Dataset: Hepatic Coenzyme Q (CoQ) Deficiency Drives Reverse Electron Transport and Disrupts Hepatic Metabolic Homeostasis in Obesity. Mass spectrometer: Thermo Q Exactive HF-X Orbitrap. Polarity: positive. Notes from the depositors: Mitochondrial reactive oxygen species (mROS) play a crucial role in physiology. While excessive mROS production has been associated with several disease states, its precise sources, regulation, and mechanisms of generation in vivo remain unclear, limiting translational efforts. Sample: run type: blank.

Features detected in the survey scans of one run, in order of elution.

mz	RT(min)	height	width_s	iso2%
284.868	2.33	9.9e3	14	-
425.288	2.33	8.7e3	27	-
284.973	2.35	1.2e4	22	-
281.921	2.35	1.1e4	11	-
245.928	2.35	9.0e3	11	-
264.978	2.35	8.1e3	11	-
140.033	2.38	2.2e4	19	-
275.945	2.38	1.5e4	19	-
236.945	2.38	1.3e4	14	-
160.009	2.38	1.2e4	19	-
232.965	2.38	1.0e4	44	-
341.873	2.38	8.7e3	14	-
526.936	2.42	1.5e4	54	-
219.037	2.42	1.5e4	66	-
402.883	2.42	1.4e4	48	-
154.978	2.42	1.0e4	16	-
163.112	2.45	1.5e4	40	-
166.055	2.45	1.4e4	44	-
277.943	2.45	1.3e4	20	-
129.957	2.45	1.3e4	36	-
250.892	2.45	1.3e4	34	-
83.086	2.45	1.2e4	16	-
261.208	2.45	1.1e4	49	-
157.084	2.47	1.4e4	39	-
227.176	2.47	1.3e4	20	-
219.186	2.47	1.2e4	30	-
275.919	2.47	9.6e3	14	-
261.906	2.49	2.9e4	134	-
303.978	2.49	1.7e4	23	-
172.097	2.49	1.7e4	29	-
380.874	2.49	1.4e4	12	-
282.950	2.49	1.4e4	38	-
263.903	2.49	1.4e4	34	-
182.975	2.49	1.3e4	23	-
159.008	2.49	1.3e4	22	-
106.087	2.49	1.2e4	65	-
182.026	2.51	2.4e4	13	-
379.994	2.51	1.5e4	7	-
136.062	2.51	1.4e4	48	-
421.974	2.51	1.4e4	44	-
288.290	2.51	1.3e4	88	-
118.066	2.51	1.2e4	20	-
432.900	2.51	9.6e3	9	-
297.953	2.54	1.4e4	17	-
350.838	2.54	1.2e4	17	-
336.129	2.54	1.1e4	12	-
282.014	2.54	1.0e4	10	-
330.137	2.56	1.5e4	69	-
139.973	2.58	1.8e4	12	-
80.050	2.58	1.7e4	101	-
217.164	2.58	1.5e4	19	-
144.063	2.58	1.2e4	21	-
118.123	2.58	1.2e4	44	-
173.992	2.58	1.0e4	6	-
414.270	2.58	8.9e3	15	-
351.100	2.60	1.1e4	8	-
229.236	2.60	1.1e4	16	-
114.114	2.60	1.0e4	16	-
352.876	2.62	1.4e4	30	-
154.159	2.62	1.1e4	8	-
272.186	2.62	9.8e3	9	-
183.062	2.64	8.4e3	8	-
290.914	2.67	3.4e4	37	-
114.067	2.67	2.4e4	7	-
368.863	2.67	1.7e4	8	-
178.142	2.67	1.3e4	62	-
705.583	2.67	9.0e3	15	-
106.997	2.67	8.2e3	9	-
220.888	2.69	3.5e4	12	-
375.851	2.69	2.0e4	21	-
82.946	2.69	1.6e4	7	-
392.824	2.69	1.6e4	13	-
104.071	2.69	1.3e4	34	-
344.901	2.69	1.2e4	13	-
166.134	2.69	1.1e4	15	-
144.998	2.69	9.7e3	17	-
286.860	2.71	3.5e4	11	-
196.927	2.71	3.1e4	9	-
262.899	2.71	2.9e4	11	-
197.961	2.71	2.5e4	9	-
156.934	2.71	2.1e4	7	-
198.924	2.71	1.8e4	7	-
326.852	2.71	1.8e4	17	-
180.896	2.71	1.7e4	11	-
166.055	2.71	1.5e4	90	-
327.945	2.71	1.4e4	6	-
413.779	2.71	1.3e4	8	-
338.885	2.71	1.2e4	6	-
187.945	2.71	1.2e4	13	-
329.943	2.71	1.2e4	21	-
155.950	2.71	1.2e4	5	-
240.934	2.71	1.1e4	5	-
238.937	2.73	4.1e4	8	-
377.849	2.73	3.0e4	22	-
152.071	2.73	2.9e4	29	-
278.930	2.73	2.9e4	8	-
302.891	2.73	2.2e4	16	-
217.163	2.73	2.1e4	60	-
292.877	2.73	2.0e4	20	-
271.964	2.73	1.8e4	41	-
226.905	2.73	1.7e4	20	-
379.847	2.73	1.7e4	41	-
213.153	2.73	1.4e4	20	-
303.945	2.73	1.1e4	16	-
250.847	2.73	1.1e4	11	-
157.134	2.73	1.1e4	16	-
304.888	2.73	8.0e3	11	-
182.026	2.76	2.5e4	20	-
81.045	2.76	1.3e4	21	-
219.186	2.76	1.3e4	7	-
379.995	2.76	1.3e4	9	-
264.978	2.78	1.3e4	9	-
158.097	2.78	1.2e4	15	-
259.908	2.80	3.2e4	60	-
341.229	2.80	1.3e4	21	-
449.338	2.80	1.2e4	7	-
159.113	2.82	1.7e4	149	-
126.022	2.82	1.5e4	72	-
428.862	2.82	1.2e4	21	-
122.981	2.82	9.5e3	9	-
239.978	2.84	1.2e4	12	-
223.097	2.84	1.1e4	33	-
299.183	2.84	9.2e3	14	-
402.883	2.87	1.5e4	14	-
196.918	2.87	1.3e4	48	-
480.822	2.87	1.2e4	17	-
325.144	2.87	1.0e4	9	-
204.994	2.87	9.9e3	20	-
218.896	2.89	1.4e4	93	-
169.127	2.89	1.1e4	14	-
474.806	2.91	1.7e4	56	-
140.107	2.91	1.5e4	16	-
211.181	2.91	1.2e4	31	-
380.874	2.91	1.2e4	20	-
323.130	2.91	1.1e4	7	-
227.176	2.91	1.1e4	14	-
363.956	2.93	1.2e4	12	-
260.907	2.93	1.1e4	11	-
390.259	2.93	8.5e3	15	-
118.066	2.96	1.3e4	23	-
342.961	2.96	9.8e3	12	-
314.968	2.98	1.5e4	53	-
282.014	2.98	1.2e4	10	-
345.980	2.98	1.1e4	10	-
338.946	2.98	1.1e4	10	-
273.922	3.00	1.7e4	85	-
418.849	3.00	1.7e4	72	-
104.071	3.00	9.9e3	9	-
410.852	3.02	2.4e4	49	-
159.008	3.02	1.4e4	5	-
394.302	3.02	1.4e4	17	-
237.010	3.02	1.1e4	10	-
205.015	3.02	1.1e4	18	-
156.139	3.02	9.8e3	9	-
217.165	3.04	1.2e4	9	-
213.153	3.04	1.2e4	24	-
477.311	3.04	9.2e3	9	-
145.015	3.06	2.4e4	25	-
492.855	3.06	1.6e4	140	-
231.085	3.06	1.2e4	17	-
450.845	3.09	2.3e4	88	-
339.875	3.09	1.2e4	15	-
114.070	3.09	9.6e3	63	-
368.842	3.11	2.1e4	96	-
456.862	3.11	1.9e4	38	-
182.037	3.11	1.8e4	70	-
432.900	3.11	1.5e4	21	-
140.991	3.11	1.1e4	14	-
375.852	3.11	1.0e4	20	-
351.100	3.11	1.0e4	28	-
221.967	3.11	1.0e4	9	-
94.066	3.11	1.0e4	23	-
241.050	3.13	2.9e4	137	-
139.972	3.13	2.9e4	60	-
205.034	3.13	1.5e4	68	-
187.005	3.13	1.4e4	20	-
486.839	3.13	1.3e4	31	-
229.034	3.13	1.3e4	25	-
182.975	3.13	1.2e4	13	-
297.953	3.13	1.2e4	26	-
284.868	3.13	1.0e4	20	-
215.090	3.13	9.1e3	14	-
402.922	3.15	3.9e4	55	-
384.978	3.15	3.8e4	95	-
233.202	3.15	1.5e4	52	-
122.981	3.15	1.5e4	46	-
454.948	3.15	1.3e4	13	-
341.873	3.15	1.3e4	42	-
379.996	3.15	1.3e4	41	-
183.062	3.15	1.2e4	13	-
273.992	3.15	1.1e4	14	-
326.879	3.15	9.9e3	18	-
203.036	3.17	3.4e4	69	-
270.003	3.17	1.8e4	77	-
516.817	3.17	1.4e4	104	-
236.911	3.17	1.3e4	32	-
414.271	3.17	1.2e4	20	-
390.261	3.17	1.0e4	12	-
144.919	3.17	8.8e3	16	-
184.972	3.20	4.0e4	70	-
299.971	3.20	2.5e4	39	-
356.819	3.20	2.3e4	94	-
90.064	3.20	2.2e4	25	-
508.888	3.20	1.7e4	27	-
281.922	3.20	1.5e4	28	-
282.950	3.20	1.4e4	72	-
106.997	3.20	1.3e4	21	-
542.969	3.20	1.3e4	21	-
145.046	3.20	1.1e4	38	-
408.939	3.22	2.8e4	90	-
339.972	3.22	2.3e4	127	-
421.975	3.22	1.7e4	74	-
241.156	3.22	1.4e4	122	-
399.348	3.22	1.4e4	41	-
550.898	3.22	1.4e4	8	-
213.970	3.24	3.4e4	113	-
187.946	3.24	1.5e4	51	-
113.060	3.24	1.3e4	23	-
705.585	3.24	1.2e4	11	-
140.063	3.24	9.9e3	21	-
444.933	3.26	3.7e4	76	-
280.926	3.26	3.4e4	146	-
426.884	3.26	2.8e4	47	-
468.894	3.26	2.1e4	92	-
496.958	3.26	1.9e4	107	-
264.986	3.26	1.7e4	99	-
146.948	3.26	1.5e4	94	-
204.994	3.26	1.4e4	18	-
211.181	3.26	1.3e4	26	-
460.964	3.29	3.4e4	54	-
144.951	3.29	3.2e4	58	-
234.197	3.29	2.0e4	118	-
126.023	3.29	1.5e4	40	-
540.779	3.29	1.3e4	35	-
92.038	3.29	1.2e4	24	-
303.904	3.29	1.1e4	14	-
266.975	3.31	3.3e4	46	-
269.884	3.31	1.9e4	62	-
111.040	3.31	1.6e4	9	-
700.630	3.31	1.6e4	22	-
157.029	3.31	1.3e4	39	-
154.978	3.31	1.3e4	12	-
363.956	3.31	1.1e4	10	-
303.978	3.33	1.7e4	63	-
484.926	3.33	1.6e4	42	-
394.302	3.33	1.3e4	21	-
299.184	3.33	1.2e4	11	-
229.237	3.33	1.2e4	18	-
261.208	3.33	1.1e4	42	-
106.958	3.36	3.1e4	17	-
140.032	3.36	2.8e4	26	-
202.970	3.36	2.0e4	90	-
284.973	3.36	2.0e4	46	-
508.993	3.36	1.7e4	16	-
244.880	3.36	1.7e4	20	-
257.961	3.36	1.4e4	7	-
181.073	3.36	1.2e4	25	-
316.002	3.38	3.9e4	87	-
276.890	3.38	1.9e4	69	-
221.975	3.38	1.9e4	84	-
178.143	3.38	1.5e4	29	-
257.969	3.38	1.3e4	17	-
218.896	3.38	1.3e4	21	-
157.134	3.38	1.3e4	38	-
106.087	3.38	1.1e4	6	-
116.108	3.38	1.1e4	11	-
342.962	3.38	1.0e4	31	-
356.980	3.41	2.7e4	18	-
163.013	3.41	1.4e4	34	-
206.068	3.41	1.3e4	23	-
182.975	3.41	1.3e4	26	-
144.919	3.41	1.1e4	20	-
147.992	3.43	1.9e4	141	-
102.035	3.43	1.7e4	48	-
318.949	3.43	1.6e4	14	-
263.911	3.43	1.5e4	58	-
414.955	3.43	1.3e4	19	-
187.006	3.43	1.2e4	12	-
314.969	3.45	1.7e4	40	-
526.937	3.45	1.6e4	66	-
251.048	3.45	1.4e4	34	-
262.192	3.45	1.4e4	21	-
333.812	3.48	1.5e4	31	-
142.999	3.48	1.5e4	58	-
234.913	3.48	1.3e4	87	-
466.982	3.48	1.2e4	19	-
339.875	3.48	1.0e4	23	-
351.002	3.50	2.4e4	71	-
170.097	3.50	1.7e4	47	-
136.950	3.50	1.4e4	31	-
232.966	3.50	1.1e4	15	-
236.946	3.50	9.9e3	12	-
200.202	3.50	8.9e3	12	-
394.214	3.52	2.5e4	90	-
120.967	3.52	1.9e4	159	-
210.957	3.52	1.7e4	86	-
166.087	3.52	1.0e4	9	-
292.877	3.52	9.3e3	10	-
104.973	3.52	8.6e3	11	-
168.150	3.55	1.9e4	141	-
516.818	3.55	1.7e4	16	-
115.088	3.57	1.5e4	70	-
157.084	3.57	1.3e4	22	-
175.002	3.59	1.6e4	95	-
146.166	3.59	1.3e4	26	-
380.875	3.59	1.2e4	17	-
350.839	3.59	1.1e4	11	-
196.885	3.61	1.3e4	14	-
195.074	3.61	1.2e4	94	-
375.852	3.61	9.7e3	19	-
205.015	3.63	1.4e4	35	-
153.139	3.63	1.2e4	14	-
261.055	3.63	1.2e4	115	-
326.879	3.63	1.2e4	8	-
133.080	3.66	1.6e4	54	-
456.862	3.66	1.4e4	18	-
546.796	3.68	1.3e4	14	-
239.978	3.68	1.3e4	41	-
145.015	3.70	2.0e4	14	-
140.033	3.70	1.7e4	12	-
217.165	3.70	1.3e4	15	-
178.143	3.70	1.3e4	10	-
386.974	3.70	9.7e3	10	-
140.986	3.73	1.3e4	9	-
118.123	3.73	1.3e4	23	-
207.150	3.73	1.1e4	10	-
275.111	3.75	3.3e4	7	-
221.163	3.75	1.6e4	135	-
700.630	3.75	1.6e4	16	-
140.992	3.75	1.1e4	31	-
297.953	3.75	1.1e4	11	-
221.967	3.75	8.0e3	5	-
195.018	3.77	1.5e4	48	-
81.046	3.77	1.3e4	16	-
508.993	3.79	1.3e4	20	-
146.019	3.79	1.1e4	8	-
292.960	3.81	2.5e4	51	-
189.998	3.81	1.7e4	59	-
238.938	3.81	1.0e4	13	-
130.958	3.81	9.9e3	5	-
263.977	3.84	2.7e4	139	-
329.006	3.84	1.8e4	47	-
354.820	3.84	1.8e4	86	-
196.145	3.84	1.5e4	41	-
147.013	3.84	1.4e4	42	-
257.961	3.84	9.4e3	11	-
705.585	3.84	8.6e3	12	-
231.084	3.86	3.9e4	8	-
182.026	3.86	2.2e4	13	-
188.176	3.86	2.0e4	107	-
236.911	3.86	1.6e4	31	-
92.038	3.86	1.4e4	9	-
136.950	3.86	1.4e4	24	-
196.919	3.86	1.3e4	31	-
163.012	3.86	1.2e4	12	-
304.937	3.86	1.1e4	10	-
184.921	3.86	1.1e4	14	-
180.103	3.86	9.9e3	10	-
304.970	3.88	3.7e4	44	-
235.077	3.88	1.8e4	86	-
136.062	3.88	9.9e3	5	-
322.135	3.90	1.8e4	101	-
298.995	3.90	1.3e4	25	-
363.956	3.90	1.3e4	8	-
392.908	3.93	3.3e4	96	-
288.290	3.93	2.0e4	69	-
251.047	3.93	1.3e4	53	-
175.002	3.93	9.9e3	12	-
462.960	3.97	2.1e4	60	-
206.067	3.97	1.7e4	27	-
419.316	3.97	1.2e4	10	-
261.208	3.97	1.2e4	32	-
211.181	3.97	1.1e4	11	-
380.957	3.99	3.4e4	52	-
144.951	3.99	2.3e4	5	-
314.968	3.99	1.2e4	6	-
328.989	3.99	1.1e4	6	-
372.231	3.99	1.1e4	5	-
323.130	3.99	1.1e4	15	-
220.888	3.99	1.0e4	16	-
198.972	4.01	1.9e4	112	-
163.112	4.01	1.3e4	57	-
456.942	4.01	1.0e4	8	-
172.147	4.01	9.9e3	23	-
222.967	4.04	1.9e4	57	-
182.026	4.04	1.9e4	16	-
219.037	4.04	1.4e4	15	-
532.847	4.04	1.2e4	10	-
508.991	4.04	1.2e4	8	-
75.101	4.04	9.3e3	9	-
222.893	4.06	4.1e4	94	-
298.953	4.06	2.3e4	24	-
217.163	4.06	2.0e4	83	-
284.973	4.06	1.7e4	27	-
115.089	4.06	1.3e4	17	-
386.973	4.06	1.2e4	19	-
516.816	4.08	1.7e4	27	-
425.288	4.08	1.6e4	50	-
86.097	4.08	1.0e4	21	-
218.896	4.10	1.5e4	19	-
